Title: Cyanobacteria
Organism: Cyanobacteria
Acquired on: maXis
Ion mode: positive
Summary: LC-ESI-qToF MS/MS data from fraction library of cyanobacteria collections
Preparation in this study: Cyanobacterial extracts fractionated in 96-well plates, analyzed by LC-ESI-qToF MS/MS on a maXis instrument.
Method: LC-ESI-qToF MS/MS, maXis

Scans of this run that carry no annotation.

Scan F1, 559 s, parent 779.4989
	301.0893=6
	315.1033=5
	469.2760=17
	470.2796=5
	541.2963=18
	542.3016=6
	555.3146=5
	569.3306=5
	611.3722=5
	651.4035=6
	652.4132=9
	693.4151=7
	733.4485=8
	779.4901=100

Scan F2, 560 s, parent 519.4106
	120.0902=27
	131.0814=27
	217.1571=27
	254.1369=30
	270.3157=42
	285.2487=100
	291.1925=29
	293.2180=28
	325.1774=28
	381.2867=35
	489.5429=25
	501.4069=35
	504.3973=27
	516.8370=27

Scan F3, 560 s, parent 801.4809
	211.1312=26
	260.1851=30
	299.0684=35
	433.2562=26
	475.3269=30
	495.2891=28
	495.8027=26
	497.3068=100
	509.2646=56
	535.2786=34
	549.2619=33
	552.2938=25
	573.2531=25
	693.4216=26

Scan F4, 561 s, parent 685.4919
	133.0988=1
	229.0970=1
	285.2421=3
	286.2404=2
	294.2239=1
	335.1260=2
	453.2250=1
	497.2568=1
	520.4102=2
	579.4152=2
	580.4243=2
	623.2230=2
	683.7900=2
	685.4861=100

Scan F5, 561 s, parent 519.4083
	107.0901=75
	142.9401=68
	158.9647=55
	199.1510=59
	217.1480=57
	249.2142=61
	270.2878=55
	291.1967=100
	318.8839=58
	323.2776=59
	365.6795=62
	402.3029=71
	411.2301=55
	501.4016=62

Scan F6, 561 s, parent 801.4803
	239.2366=48
	259.0847=83
	271.2637=50
	337.1792=54
	381.3028=48
	497.3084=100
	509.2678=48
	521.2982=54
	549.2618=50
	551.2798=69
	573.2657=53
	743.5071=60
	797.5043=48
	801.4839=72

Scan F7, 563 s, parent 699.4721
	113.1292=38
	117.0708=33
	226.9557=68
	279.2939=35
	285.2346=56
	310.2176=42
	333.1150=60
	349.1800=39
	381.3098=42
	430.9124=100
	481.2757=34
	593.4426=35
	661.2700=36
	697.8762=35

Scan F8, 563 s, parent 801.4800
	147.1258=26
	273.1758=23
	288.9792=24
	441.2914=30
	469.2872=39
	497.3067=100
	552.2769=30
	661.3468=22
	703.4103=23
	708.4420=26
	715.3865=27
	787.4828=24
	799.5153=35
	801.4724=27

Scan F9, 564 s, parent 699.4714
	158.9586=3
	176.9785=2
	205.2012=2
	226.9484=7
	285.2512=2
	360.2230=2
	430.9072=4
	466.1542=2
	479.2525=2
	520.3895=2
	639.4444=2
	671.8458=2
	697.0361=2
	699.4639=100

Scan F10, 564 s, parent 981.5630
	216.9309=7
	226.9515=12
	229.1252=9
	257.0639=7
	467.5389=6
	641.5215=6
	679.3315=15
	680.3414=10
	705.2786=7
	705.3394=9
	707.1298=6
	707.3574=7
	778.4673=11
	981.5488=100

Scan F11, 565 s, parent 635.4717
	144.8487=38
	226.9477=68
	259.2128=40
	362.9301=56
	391.7972=40
	422.2391=53
	430.9117=40
	451.2073=47
	465.2415=54
	503.2477=43
	535.2742=100
	621.2659=61
	633.4186=46
	633.4302=40

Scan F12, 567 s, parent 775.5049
	139.0444=7
	212.2084=7
	226.9492=16
	243.0773=8
	262.0278=7
	549.2565=8
	624.3681=7
	653.3868=16
	669.4451=10
	674.6150=9
	693.4224=7
	705.4542=10
	771.4794=7
	775.4949=100

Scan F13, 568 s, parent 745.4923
	107.0820=52
	227.1625=54
	305.2084=51
	309.2306=53
	330.1996=54
	333.1169=51
	546.3774=51
	587.5245=56
	588.4796=51
	634.3054=100
	697.3734=60
	724.3506=96
	743.4382=53
	743.5154=55

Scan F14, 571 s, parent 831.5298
	241.0719=12
	469.1934=12
	519.3181=15
	623.4379=14
	662.3995=16
	702.4517=13
	703.4622=10
	743.4337=17
	744.4327=10
	761.4716=13
	813.5175=15
	814.5084=13
	829.5062=28
	831.5200=100

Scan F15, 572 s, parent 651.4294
	227.1414=13
	274.2130=65
	275.2151=32
	290.2109=13
	304.2200=43
	369.1773=25
	370.1819=100
	371.1865=16
	507.2841=15
	585.4210=21
	607.3867=12
	648.3253=12
	648.4419=17
	649.4357=39

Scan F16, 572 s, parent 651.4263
	141.0202=1
	162.0867=1
	274.2135=6
	275.2173=1
	304.2236=3
	305.2234=1
	306.1826=1
	369.1722=3
	370.1822=5
	371.1859=3
	372.1817=1
	585.4133=2
	586.4098=1
	651.4196=100

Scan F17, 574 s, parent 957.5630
	175.1060=7
	263.1237=8
	288.9252=9
	622.9896=8
	655.3196=24
	656.3307=9
	683.2322=9
	705.3264=8
	808.5282=8
	874.2775=8
	955.5727=8
	955.6274=8
	955.6951=8
	957.5500=100

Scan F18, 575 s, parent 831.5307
	226.9495=10
	301.0868=13
	466.5371=9
	513.2529=9
	519.2897=11
	703.4031=13
	705.4064=9
	736.4233=9
	743.4302=15
	744.4283=12
	761.4809=13
	813.5091=12
	829.4968=13
	831.5184=100

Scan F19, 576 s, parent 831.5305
	185.0400=8
	429.1692=7
	469.2045=7
	521.3097=8
	593.3306=13
	664.4127=12
	703.4016=33
	743.4276=7
	785.4896=7
	786.4756=8
	813.5090=10
	829.5151=9
	829.5909=9
	831.5236=100

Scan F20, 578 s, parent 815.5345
	164.0667=8
	200.9501=8
	226.9502=12
	372.1789=8
	415.2606=7
	521.3175=11
	522.2986=8
	525.7574=8
	536.3154=8
	537.3012=7
	691.1492=8
	703.4526=8
	811.5344=10
	815.5296=100

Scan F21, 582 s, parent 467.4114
	116.0526=1
	125.0966=1
	147.0778=1
	172.1095=2
	183.1154=1
	213.1718=1
	214.2484=1
	240.2166=1
	246.9697=1
	389.4531=1
	393.7856=1
	412.7491=1
	442.3340=1
	467.4069=100

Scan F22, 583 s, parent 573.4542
	123.1211=73
	182.9027=59
	214.1028=95
	229.0109=71
	268.2075=63
	301.1702=71
	317.2086=71
	367.2379=75
	383.3265=66
	404.2574=100
	412.2358=63
	523.3270=61
	571.3313=76
	571.6016=68

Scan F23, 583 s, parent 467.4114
	165.0291=2
	172.1102=2
	175.0275=2
	175.1328=2
	211.2035=2
	231.2030=2
	242.2814=4
	268.0937=2
	333.1175=2
	338.1603=1
	414.8143=2
	450.2263=2
	465.3675=2
	467.4056=100

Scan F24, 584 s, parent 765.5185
	131.0859=7
	135.1177=7
	285.2451=10
	305.2113=13
	313.2693=11
	319.1580=8
	469.2733=16
	470.2733=15
	507.4369=8
	538.3015=7
	637.2398=9
	762.4878=7
	763.4933=20
	765.5078=100

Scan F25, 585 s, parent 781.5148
	185.0420=7
	285.2356=6
	301.0864=9
	385.1792=8
	469.2776=22
	470.2796=10
	541.2979=10
	597.3541=7
	612.3721=8
	652.4149=6
	693.4175=16
	694.4206=8
	779.4859=7
	781.5075=100

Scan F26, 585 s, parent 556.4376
	189.1298=4
	223.1310=5
	226.9531=5
	247.1795=4
	274.2520=5
	285.2401=4
	291.1971=4
	304.2263=4
	310.2536=4
	352.8914=8
	374.2617=5
	382.2444=5
	553.3866=6
	556.4330=100

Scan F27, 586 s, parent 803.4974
	109.0289=34
	158.9649=39
	275.1922=44
	313.2735=37
	418.3312=48
	497.3058=96
	549.2766=46
	637.3986=38
	638.3960=35
	677.3765=46
	761.4865=38
	800.5551=100
	801.5615=48
	803.4981=84

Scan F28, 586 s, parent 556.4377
	142.9414=10
	152.9871=8
	226.9480=11
	260.1979=8
	286.2495=10
	290.2173=10
	304.2180=13
	362.9296=9
	475.8912=11
	516.3123=10
	538.4283=9
	553.3785=16
	553.8736=12
	556.4332=100

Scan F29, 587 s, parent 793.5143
	158.9624=15
	187.1152=8
	385.9031=9
	490.2354=12
	509.2714=17
	521.3173=11
	565.2888=9
	611.4625=9
	615.4633=10
	680.4433=8
	790.5056=8
	791.4633=16
	791.5273=14
	793.5054=100

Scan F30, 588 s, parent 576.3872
	129.0770=6
	179.1459=7
	226.9479=8
	286.2527=7
	289.1729=8
	313.2758=6
	405.2508=6
	444.8929=8
	541.3473=7
	573.3993=12
	573.4512=18
	574.3980=11
	574.4477=16
	576.3837=100

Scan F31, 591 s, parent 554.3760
	128.0366=4
	152.0701=4
	226.9583=4
	246.0697=4
	264.2683=4
	430.9081=4
	482.7188=4
	496.8443=5
	510.2545=6
	543.3715=4
	551.4600=6
	551.8934=5
	551.9556=4
	554.3713=100

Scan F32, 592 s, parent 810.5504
	226.9536=35
	313.2642=30
	334.8187=21
	497.3018=43
	519.2861=26
	552.2889=21
	570.3379=21
	721.4194=23
	762.4724=26
	790.5245=25
	806.5104=62
	807.5158=84
	808.5181=100
	810.5430=74

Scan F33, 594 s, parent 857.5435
	154.9946=6
	226.9495=7
	278.1410=7
	329.2459=12
	415.2105=7
	498.9008=7
	579.3177=15
	589.8506=8
	692.8118=7
	787.5091=7
	789.5057=7
	838.4872=10
	855.5086=8
	857.5363=100

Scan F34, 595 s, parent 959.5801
	179.1444=1
	304.1971=1
	347.0910=3
	465.2353=1
	544.4852=1
	599.4293=2
	681.3434=14
	682.3461=4
	683.3514=2
	725.7862=1
	797.5186=3
	798.5271=2
	957.5011=1
	959.5708=100

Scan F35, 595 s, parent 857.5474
	151.1070=7
	226.9518=9
	246.1820=6
	299.0641=7
	346.2450=7
	400.3013=9
	501.4017=7
	789.5037=7
	790.4981=9
	791.5269=9
	793.5222=8
	811.4796=8
	813.5076=10
	857.5378=100

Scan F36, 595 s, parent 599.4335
	153.1272=12
	226.9501=12
	244.2124=11
	255.2086=11
	271.2054=16
	272.2612=21
	273.2242=15
	289.2142=14
	290.2206=12
	531.4444=13
	544.4777=15
	545.4764=17
	562.4814=14
	599.4247=100

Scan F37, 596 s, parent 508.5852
	188.1018=8
	207.0300=7
	210.1113=11
	270.3139=7
	284.3261=7
	329.1838=9
	369.9010=7
	404.4054=7
	443.2888=7
	492.5678=8
	493.4472=8
	500.3549=10
	506.5742=14
	508.5806=100

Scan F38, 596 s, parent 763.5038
	105.0732=6
	211.2006=6
	317.2063=12
	364.1743=6
	469.2811=36
	489.2405=6
	490.2500=8
	519.2897=11
	522.5964=7
	535.2842=9
	610.3880=7
	650.8927=6
	761.4703=8
	763.4948=100

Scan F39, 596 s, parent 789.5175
	130.0761=8
	223.0864=7
	278.1849=7
	279.2349=7
	489.2463=8
	496.6007=7
	497.3078=32
	498.3139=7
	533.2697=16
	534.2706=8
	785.5316=7
	787.4828=8
	787.5198=12
	789.5082=100

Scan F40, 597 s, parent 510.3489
	176.9258=8
	177.1086=9
	332.1628=10
	343.3517=8
	344.2115=9
	373.2046=8
	408.8004=7
	410.4667=7
	427.2659=11
	471.7954=14
	499.3633=8
	508.5089=8
	508.5799=100
	510.3452=71

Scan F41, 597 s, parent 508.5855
	161.0974=9
	188.1048=10
	226.9539=8
	232.1300=15
	239.0430=8
	270.3077=9
	301.1677=9
	306.9007=14
	328.0333=9
	332.9614=9
	437.4172=9
	490.3755=8
	499.8438=20
	508.5804=100

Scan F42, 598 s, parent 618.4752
	128.9504=7
	150.0664=6
	196.0916=10
	205.1645=7
	294.2382=8
	320.2493=11
	391.2989=6
	420.3198=7
	421.3118=10
	435.2885=6
	450.3198=19
	591.8262=6
	615.3574=7
	618.4708=100

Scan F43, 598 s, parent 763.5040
	211.2074=9
	335.2569=12
	336.2636=14
	469.2765=24
	489.2466=65
	490.2461=10
	497.3092=8
	519.2922=63
	520.2883=15
	535.2734=12
	535.2997=10
	536.2920=9
	761.4688=9
	763.4952=100

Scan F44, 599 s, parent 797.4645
	216.9693=5
	226.9564=9
	277.1732=5
	315.1912=7
	469.2827=7
	477.2470=8
	533.2769=16
	534.2733=6
	626.3835=6
	761.4825=100
	762.4852=69
	763.4849=17
	795.5203=6
	797.4535=69

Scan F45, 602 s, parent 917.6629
	183.1318=10
	226.9573=11
	248.8659=9
	430.9477=10
	435.7954=11
	455.2533=11
	480.3521=10
	549.4340=9
	561.2533=10
	607.2894=13
	666.5852=10
	706.4063=9
	885.3196=10
	917.6526=100

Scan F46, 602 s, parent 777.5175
	95.0831=12
	123.1168=11
	183.0187=11
	261.2488=11
	335.1302=10
	403.7978=13
	421.2275=10
	560.4478=15
	596.4205=11
	653.3782=13
	653.4139=10
	741.6099=11
	775.4850=18
	777.5156=100

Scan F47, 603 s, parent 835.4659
	226.9533=24
	430.8919=8
	489.2466=11
	497.3022=8
	519.2878=11
	522.5969=11
	566.8884=10
	745.4432=7
	767.4727=100
	768.4764=42
	769.4751=17
	789.4337=10
	790.4689=8
	833.5167=14

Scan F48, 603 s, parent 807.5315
	226.9424=16
	301.0912=11
	333.2006=11
	373.1175=13
	385.1798=13
	485.2442=12
	497.3055=35
	498.3099=22
	569.3271=21
	639.4211=22
	640.4098=11
	789.5123=25
	805.5042=23
	807.5232=100

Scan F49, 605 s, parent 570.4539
	121.1002=8
	171.1030=8
	204.1455=8
	226.9537=16
	281.1878=7
	290.2076=9
	304.2456=9
	362.8809=8
	368.2465=8
	389.7409=9
	431.9034=17
	549.5348=11
	568.4406=11
	570.4481=100

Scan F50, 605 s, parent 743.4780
	117.0649=7
	286.2411=9
	290.0406=8
	305.2187=11
	335.2607=17
	351.2675=8
	355.1823=10
	430.9175=7
	491.2662=24
	493.2773=13
	583.4301=9
	740.5278=8
	741.5389=9
	743.4722=100

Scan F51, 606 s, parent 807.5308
	301.0875=7
	315.1058=5
	373.1104=7
	385.1850=7
	497.3056=23
	498.3126=9
	569.3264=7
	625.3915=7
	626.3898=6
	640.4105=7
	789.5165=8
	790.5206=7
	805.5082=7
	807.5223=100

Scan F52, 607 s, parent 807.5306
	301.0887=5
	425.2135=6
	497.3067=14
	569.3310=14
	570.3278=5
	583.3442=6
	625.3954=6
	679.4376=6
	680.4432=9
	681.4415=6
	721.4529=6
	789.5081=5
	790.5122=6
	807.5223=100

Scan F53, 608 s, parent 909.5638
	226.9496=4
	259.0783=2
	286.2423=4
	348.0910=2
	469.2732=2
	631.3287=11
	632.3303=7
	681.3439=6
	682.3372=3
	683.3589=2
	702.8685=2
	747.5005=6
	748.4974=3
	909.5540=100

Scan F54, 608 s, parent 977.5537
	226.9506=8
	251.0682=6
	522.5920=12
	632.3274=7
	634.8948=7
	747.4957=9
	807.5258=11
	808.5169=7
	909.5513=100
	910.5570=45
	911.5539=19
	912.5527=10
	913.1296=6
	975.6837=7

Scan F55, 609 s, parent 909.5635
	226.9498=3
	362.9220=2
	405.1386=1
	469.2760=2
	519.2862=2
	631.3280=16
	632.3359=5
	633.3411=1
	681.3426=5
	682.3493=3
	747.4952=2
	748.5005=2
	749.5042=2
	909.5538=100

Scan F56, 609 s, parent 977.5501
	139.0675=8
	158.9595=7
	226.9494=8
	235.1839=8
	523.6060=7
	537.4113=7
	631.3348=10
	632.3641=7
	747.4968=7
	838.8287=7
	909.5478=100
	910.5547=66
	911.5626=21
	912.5534=12

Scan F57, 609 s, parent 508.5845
	172.1113=6
	177.1107=6
	220.9743=6
	226.9431=6
	283.2294=8
	285.2427=8
	361.2622=6
	395.3110=7
	413.2703=7
	417.1596=6
	476.2938=7
	490.8768=6
	505.3419=6
	508.5787=100

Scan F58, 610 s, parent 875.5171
	299.0697=17
	497.3057=11
	551.2827=23
	573.2596=14
	593.2795=12
	733.4799=12
	761.4762=15
	807.5182=100
	808.5204=54
	809.5296=37
	810.5281=12
	829.4989=37
	830.5097=20
	873.5704=17

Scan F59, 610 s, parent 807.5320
	497.3057=4
	498.3076=2
	505.2463=1
	569.3286=2
	579.3106=3
	580.3196=1
	681.4174=6
	682.4180=3
	721.4478=3
	722.4532=1
	761.4780=7
	762.4808=4
	789.5073=1
	807.5208=100

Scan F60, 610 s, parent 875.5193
	226.9510=6
	259.0735=6
	299.0698=8
	337.1778=6
	551.2798=10
	552.2809=6
	573.2602=7
	593.2787=6
	807.5181=100
	808.5213=47
	809.5311=12
	829.4998=20
	830.5018=8
	872.5499=6
